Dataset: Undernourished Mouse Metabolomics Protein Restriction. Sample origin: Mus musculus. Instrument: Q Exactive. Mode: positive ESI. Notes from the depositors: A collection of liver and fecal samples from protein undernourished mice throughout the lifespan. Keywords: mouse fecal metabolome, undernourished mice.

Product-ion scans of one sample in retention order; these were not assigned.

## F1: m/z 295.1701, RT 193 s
86.098:100 120.083:24 84.046:13 166.089:10 69.071:10 277.122:9 182.084:8 231.116:8 295.169:6 136.078:4

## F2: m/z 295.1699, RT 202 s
136.078:100 86.098:62 91.055:17 119.051:14 295.169:9 182.084:8 123.119:8 205.785:7 260.108:7 120.082:6 81.071:6 214.812:6 51.964:5

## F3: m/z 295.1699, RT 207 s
136.078:100 91.056:17 119.051:16 120.083:13 86.098:13 295.168:10 166.089:9 84.046:5 249.163:4

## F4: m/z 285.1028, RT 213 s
285.102:100 214.100:36 260.107:16 159.094:15 171.094:13 186.105:8 156.070:8 99.045:7 86.098:4 254.913:3 175.011:3 221.242:3 232.109:3

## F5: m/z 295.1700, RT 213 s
136.078:100 120.082:25 91.056:20 119.051:15 166.089:12 295.170:9 84.045:7 86.098:5 278.142:4

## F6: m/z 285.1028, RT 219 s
285.102:100 214.100:33 260.107:16 186.105:13 159.094:12 171.094:11 99.045:8 156.070:7 185.098:7 156.014:5 146.087:5 108.046:4 127.848:3

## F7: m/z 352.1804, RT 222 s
133.067:100 161.062:21 263.111:14 281.121:13 149.062:13 107.051:12 105.072:11 269.121:11 251.111:10 187.078:8 287.133:7 159.083:7 175.078:6 86.098:5 237.094:4 274.096:4 145.067:4 179.071:3

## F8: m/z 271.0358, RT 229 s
156.014:100 108.046:62 92.051:50 271.036:23 65.040:8 110.062:6 116.029:6 76.022:4 120.058:3 113.061:3 81.071:3 114.143:3 126.834:3

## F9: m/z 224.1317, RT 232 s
224.134:100 93.073:64 165.059:39 121.068:27 79.056:21 91.057:17 58.067:14 119.053:9 60.083:8 164.075:5 95.052:4 113.967:3 200.978:2 103.057:2 105.048:2 77.041:2 177.961:2 159.975:2

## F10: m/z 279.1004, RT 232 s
279.100:100 149.028:38 204.050:34 124.091:29 219.063:24 201.052:20 108.047:19 92.052:18 156.016:17 91.057:4 95.063:3 65.040:3 213.120:3 173.056:3 57.072:2 122.075:2 123.084:2 234.142:2

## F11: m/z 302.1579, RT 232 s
159.096:100 285.131:59 132.085:57 70.067:34 170.065:26 130.069:21 116.074:20 114.058:20 302.159:15 144.085:13 142.069:7 72.083:6 160.080:6 171.081:6 125.075:4 106.068:4 234.182:4 117.060:3

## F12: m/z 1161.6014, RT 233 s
86.099:100 173.134:88 60.046:65 70.067:52 102.058:45 84.047:33 157.065:28 201.131:27 217.089:21 199.078:21 230.120:20 129.070:17 72.083:16 128.111:15 189.093:15 226.090:15 259.100:15 213.094:13

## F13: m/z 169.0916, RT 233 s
109.068:100 123.084:69 111.048:58 81.072:48 127.079:32 169.092:25 69.036:20 99.083:13 151.080:13 79.057:9 95.088:7 85.067:6 141.096:4

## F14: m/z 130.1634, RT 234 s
130.163:100 88.115:42 87.007:21 74.026:14 74.099:9 57.072:7 84.047:6 89.943:5 113.967:5 78.001:4 71.932:4 84.084:3 85.067:3 107.954:2 86.099:2 72.939:2 88.078:2 97.011:2

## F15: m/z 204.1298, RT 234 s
109.068:100 169.091:78 123.084:34 81.072:27 187.103:17 141.095:16 111.047:10 127.079:9 79.057:7 151.080:7 95.089:6 163.946:4

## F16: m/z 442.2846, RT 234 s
206.124:100 442.284:98 107.053:75 72.083:71 205.140:21 149.064:12 220.140:7 277.199:6 276.216:6 100.079:6 425.257:5 294.228:5 112.116:4 84.083:3

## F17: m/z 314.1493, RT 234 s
268.105:100 212.114:15 286.116:11 184.118:10

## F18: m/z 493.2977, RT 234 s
493.296:100 265.094:39 120.061:28 155.123:26 119.053:26 98.099:13 91.057:13 251.077:13 100.079:11 84.083:11 112.115:10 113.075:7 146.041:7 229.209:6 70.067:6 145.033:6 117.037:4 72.083:4

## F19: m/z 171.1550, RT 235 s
72.047:100 171.154:99 89.074:97 148.982:39 83.088:28 55.056:27 89.943:25 130.970:23 107.954:15 71.931:7 111.084:7 79.057:6 111.047:5 107.089:5 153.095:5 125.100:5 69.072:5 72.939:3

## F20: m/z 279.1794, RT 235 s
120.085:100 204.050:25 149.028:24 124.091:23 108.048:17 219.063:15 92.052:13 156.016:12 201.053:11 86.099:8 279.179:8 103.057:4 132.106:3

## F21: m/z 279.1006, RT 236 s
120.085:100 279.100:73 204.050:29 149.028:27 124.091:25 108.048:18 219.064:15 92.052:14 156.016:14 201.052:11 86.099:10 103.057:5 233.172:3 132.106:3 213.120:3

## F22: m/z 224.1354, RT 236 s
224.135:100 93.073:63 165.060:38 79.057:24 121.069:22 91.057:15 58.067:11 60.083:8 119.053:7 200.978:4 77.041:3 95.052:3 155.979:3 113.967:3 177.961:2 103.057:2

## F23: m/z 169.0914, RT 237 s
109.068:100 123.084:61 111.047:54 81.072:44 127.079:33 169.091:30 69.036:20 79.057:13 99.084:9 151.080:7 85.067:6 141.095:6 95.089:4

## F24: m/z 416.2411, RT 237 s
416.240:100 202.114:71 216.130:51 123.121:49 81.072:41 145.054:39 99.047:31 84.083:29 159.071:26 115.043:21 102.095:20 86.099:15 70.067:13 136.080:10 101.027:10 223.115:8 67.056:7 72.083:6

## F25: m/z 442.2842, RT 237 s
442.283:100 206.124:87 72.083:70 107.052:68 205.140:19 149.064:9 425.256:8 220.140:7 112.115:6 276.216:6 100.079:5 277.200:5 294.227:4 84.083:3

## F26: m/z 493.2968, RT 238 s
493.296:100 155.123:34 265.093:29 120.061:26 119.053:25 251.078:16 91.057:13 112.115:12 98.099:11 84.083:11 70.067:7 146.041:7 113.075:7 86.099:6 72.083:6 223.081:6 117.037:5 229.209:5

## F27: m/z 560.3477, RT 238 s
86.099:100 72.083:32 185.171:24 213.166:21 132.106:19 330.175:12 342.212:10 348.187:7 84.047:7 102.058:7 219.141:5 69.072:5 60.046:5 217.089:4 429.250:4 560.341:4 55.056:4 199.078:4

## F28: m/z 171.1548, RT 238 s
72.047:100 89.074:98 171.154:97 148.982:38 83.088:34 55.056:34 89.943:23 130.971:21 107.954:12 111.084:10 111.048:9 71.932:8 153.095:6 97.068:6 125.100:5 153.060:5 107.088:4 125.965:4

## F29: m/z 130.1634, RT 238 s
130.163:100 88.115:43 87.007:19 74.026:16 74.099:11 57.072:8 113.967:5 84.083:5 89.943:5 71.932:4 84.047:4 107.954:3 67.057:2 85.067:2 78.001:2 106.994:2 86.098:1 80.010:1

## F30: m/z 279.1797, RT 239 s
86.099:100 149.028:12 124.091:12 204.050:11 69.072:10 120.084:9 108.048:8 219.063:6 92.052:6 156.016:6 201.053:6 279.178:6 166.091:5

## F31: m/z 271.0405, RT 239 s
156.016:100 108.048:58 92.052:52 271.040:17 65.041:8 116.031:6 110.064:6 68.052:5

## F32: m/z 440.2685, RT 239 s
147.049:100 206.124:75 440.267:66 72.083:43 107.052:43 294.226:38 167.075:27 119.053:26 91.057:10 277.201:9 375.153:6 205.140:6 223.150:6 130.053:4 138.006:4 106.902:4 100.078:4 280.303:3

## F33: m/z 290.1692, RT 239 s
169.091:100 227.135:38 127.079:37 109.068:33 101.063:32 139.116:29 111.047:27 273.142:26 121.105:24 185.123:24 290.170:22 123.085:18 167.112:15 81.072:14 255.130:8 149.101:6 157.127:6 123.121:6

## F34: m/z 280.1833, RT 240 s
86.099:100 87.102:40 120.015:36 69.072:15 74.008:10 220.067:9 244.108:9 149.028:8 262.119:7 204.050:7 150.031:7 202.055:7 99.084:7 95.088:7 205.051:6 108.048:6 124.090:6 87.097:6

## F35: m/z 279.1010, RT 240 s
86.099:100 279.101:30 149.028:11 69.072:11 204.050:10 124.091:9 108.048:7 219.064:6 120.085:6 92.052:6 166.091:5 201.053:5 156.016:5

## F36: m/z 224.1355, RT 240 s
224.135:100 93.073:64 165.060:36 79.057:21 121.068:20 91.057:17 58.067:14 60.083:9 119.053:7 113.967:5 95.052:5 155.980:4 159.974:4 103.057:3 200.978:3 141.963:3 105.048:2 77.041:2

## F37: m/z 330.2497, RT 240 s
72.083:100 171.154:30 199.150:27 86.099:6 55.056:5 231.178:3

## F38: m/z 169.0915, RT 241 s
109.068:100 111.048:71 123.084:60 81.072:52 127.079:36 169.091:33 69.036:23 79.057:14 151.080:10 85.067:9 123.120:9 99.084:9 95.088:9 111.084:9 109.104:6 105.073:4 83.051:4 67.056:3

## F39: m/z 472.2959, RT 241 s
472.295:100 72.083:72 206.124:56 137.064:49 236.135:41 107.052:41 235.151:9 179.076:8 205.140:8 149.064:7 100.079:7 455.270:6 84.083:5 112.116:5 220.141:4 70.067:4 86.099:4 98.087:3

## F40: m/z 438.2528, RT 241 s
147.049:100 204.108:50 438.252:43 292.211:29 72.083:24 119.053:20 275.184:7 91.057:6 274.199:5 203.124:4 221.135:4

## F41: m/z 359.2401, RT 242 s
86.099:100 200.145:69 228.141:25 155.123:16 141.107:14 183.119:12 87.058:10 69.072:8 96.084:6 138.095:6 132.106:5 325.185:5 98.027:5 166.091:5 340.960:4

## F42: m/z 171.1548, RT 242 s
171.154:100 72.047:86 89.074:82 83.088:37 148.981:32 55.056:25 130.970:21 89.943:20 111.084:12 107.954:10 125.100:9 111.048:9 69.072:5 153.095:5 97.068:4 71.932:4 95.052:4 79.056:4

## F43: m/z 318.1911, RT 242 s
86.099:100 188.076:36 205.104:34 318.191:19 146.065:16 69.072:13 159.096:4 118.069:3

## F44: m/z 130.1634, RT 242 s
130.163:100 88.115:51 87.007:15 74.026:14 74.099:10 57.072:7 84.083:6 113.967:4 78.001:3 84.047:3 125.965:3 107.954:2 89.942:2 85.067:2 67.056:2 86.099:2 112.079:2

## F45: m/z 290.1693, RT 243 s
169.091:100 109.068:42 101.063:34 227.135:31 127.079:28 111.048:26 273.142:25 121.105:20 290.168:19 139.116:18 123.084:18 185.123:17 167.111:15 81.072:12 255.130:8 97.068:6 123.121:6 157.127:6

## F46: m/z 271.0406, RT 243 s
156.016:100 108.048:69 92.052:59 271.040:21 65.041:11 116.031:8 68.052:5 110.063:4 67.056:4 223.176:3

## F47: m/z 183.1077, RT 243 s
123.084:100 113.967:81 95.088:37 56.944:22 131.978:20 137.100:20 72.939:19 159.974:15 141.963:13 97.972:12 165.096:11 119.089:8 109.104:7 95.052:7 121.105:6 183.107:6 90.950:6 147.085:5

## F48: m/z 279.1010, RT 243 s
279.101:100 204.050:35 149.028:33 120.084:32 124.091:30 108.048:22 92.052:19 156.016:18 219.064:18 201.053:17 86.099:6 97.068:6 213.120:4 115.079:4 95.063:4 122.075:4 173.056:3 65.041:3

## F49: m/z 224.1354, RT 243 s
224.135:100 93.073:70 165.060:39 121.069:23 79.057:22 91.057:16 58.067:15 119.053:8 60.083:7 113.967:5 95.052:4 155.980:4 200.978:3 141.963:3 105.048:3 159.974:3 103.057:2 177.962:2

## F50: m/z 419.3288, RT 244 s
71.088:100 149.028:70 85.104:62 57.072:53 179.003:9 144.075:6 147.124:6 175.880:5 127.152:5 84.083:5 72.083:5

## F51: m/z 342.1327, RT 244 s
225.119:100 307.094:77 109.032:28 207.108:25 227.135:25 209.123:24 189.097:22 161.101:17 133.105:16 191.112:16 107.052:14 173.101:12 111.048:11 306.110:10 289.083:10 111.084:9 163.117:9 171.085:9

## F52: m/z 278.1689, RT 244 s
115.079:100 97.068:92 91.057:24 125.064:21 57.035:18 101.063:17 69.072:14 105.073:12 117.074:10 55.056:9 109.068:9 191.091:9 143.075:8 123.084:8 243.130:8 79.057:8 233.140:7 278.170:6

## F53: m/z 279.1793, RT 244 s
120.085:100 204.050:15 124.091:15 149.028:14 108.048:10 92.052:9 219.063:8 86.099:8 156.016:8 279.178:7 201.053:6 103.057:5

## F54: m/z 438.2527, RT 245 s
147.049:100 204.108:51 438.252:45 292.211:30 72.083:26 119.053:19 275.184:7 91.057:7 274.200:6 221.136:5 203.124:4 218.124:3

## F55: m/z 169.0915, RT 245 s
109.068:100 111.047:75 123.084:56 81.072:55 127.079:39 169.091:35 69.036:29 79.057:13 99.083:11 151.080:11 85.067:11 123.121:9 95.089:6 83.052:5 67.056:4 71.051:3

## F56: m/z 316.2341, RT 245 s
86.099:100 157.138:38 185.134:30 69.072:6 132.106:6 203.146:4 156.016:3 108.048:3

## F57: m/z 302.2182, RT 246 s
86.099:100 143.122:79 171.118:27 132.106:12 75.058:10 69.072:7

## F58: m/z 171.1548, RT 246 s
171.154:100 72.047:98 89.074:90 148.982:36 130.970:33 83.088:32 55.056:27 111.084:21 89.943:21 125.100:14 107.954:12 71.932:9 93.073:9 107.089:8 69.072:8 111.048:8 125.965:7 153.095:5

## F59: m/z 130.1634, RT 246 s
130.163:100 88.115:54 74.026:12 87.007:11 74.099:10 57.072:9 78.001:4 89.943:4 84.084:4 107.954:3 113.967:3 85.067:3 84.047:3 71.932:2 125.965:2 72.939:2 96.013:2 102.095:2

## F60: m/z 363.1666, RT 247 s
152.075:100 194.087:82 166.092:40 363.166:25 124.079:15 345.155:14 134.064:13 136.080:12 70.067:11 96.084:11 275.147:9 108.084:7 120.084:7 122.100:7 303.145:7 168.071:6 317.158:6 148.081:6

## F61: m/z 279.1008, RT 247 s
120.084:100 86.099:39 279.100:25 204.050:10 124.091:9 149.028:8 108.048:6 92.052:5 219.064:4 201.052:4 156.016:4 103.057:4 166.091:3

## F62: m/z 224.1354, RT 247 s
224.135:100 93.073:66 165.060:42 79.057:24 121.068:22 91.057:18 58.067:16 119.053:9 60.083:8 95.052:4 113.967:4 105.048:4 200.979:3 53.040:3 103.058:2 155.979:2 159.975:2

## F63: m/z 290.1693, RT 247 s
169.091:100 109.068:40 227.135:34 127.079:33 111.047:29 101.063:25 123.084:25 273.141:22 81.072:19 139.116:18 121.105:17 290.169:17 255.130:15 185.123:13 167.112:12 60.046:10 123.120:7 149.101:7

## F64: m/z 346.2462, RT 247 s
86.099:100 187.150:85 215.145:53 74.062:37 233.156:18 101.074:16 142.127:13 84.047:7 143.122:7 69.072:6 56.051:6 132.106:5 306.236:5 147.120:4 325.836:4 58.067:4 265.988:4 105.073:4

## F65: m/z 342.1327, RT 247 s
70.067:100 225.119:63 307.094:58 229.161:36 183.155:21 207.108:20 209.123:20 86.099:20 109.032:16 191.113:14 189.097:14 161.101:14 227.135:14 211.150:13 133.105:11 111.048:10 107.052:9 289.082:9

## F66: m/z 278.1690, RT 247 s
115.079:100 97.068:100 125.064:28 57.036:17 69.072:17 55.056:13 91.057:12 101.063:12 105.073:11 123.084:10 169.091:10 109.068:9 243.130:8 233.139:8 165.096:8 143.075:8 117.073:7 79.057:6

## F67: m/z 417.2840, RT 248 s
86.099:100 245.193:18 268.173:17 74.062:6 72.083:6 69.072:5 173.098:5 70.067:5 100.079:5 145.101:5 187.150:3

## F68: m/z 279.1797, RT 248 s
120.085:100 86.099:73 149.028:23 204.050:21 124.091:19 219.064:16 108.048:14 201.052:12 279.178:11 156.016:10 92.052:10 166.091:7 103.057:4

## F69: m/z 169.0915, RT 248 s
109.068:100 81.072:58 123.084:42 111.048:33 127.079:16 169.092:15 79.057:14 69.036:5 151.080:5 99.084:4 85.067:4 95.088:3

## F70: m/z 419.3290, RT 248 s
71.088:100 149.028:87 85.104:54 57.072:44 86.099:14 289.031:5 69.035:5

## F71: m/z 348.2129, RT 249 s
169.091:100 109.068:66 149.064:61 331.127:20 123.048:19 101.063:17 81.072:16 313.119:16 123.084:15 111.047:15 88.078:13 161.064:12 79.056:9 147.070:9 121.069:9 165.061:8 175.137:8 262.714:8

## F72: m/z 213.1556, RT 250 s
109.068:100 107.089:62 93.073:39 153.095:31 97.068:30 213.154:29 81.072:29 67.056:21 88.078:20 195.144:19 55.056:18 79.057:17 135.085:16 177.097:15 71.051:15 95.088:15 97.104:14 83.052:14

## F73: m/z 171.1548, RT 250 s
171.154:100 72.047:96 89.074:91 111.084:54 83.088:39 55.056:34 148.982:29 125.100:27 130.970:17 89.943:16 93.073:13 153.096:13 69.072:13 107.088:11 107.954:9 86.099:9 111.048:8 71.931:7

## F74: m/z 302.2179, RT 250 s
86.099:100 143.122:68 171.118:27 132.106:11 256.124:7
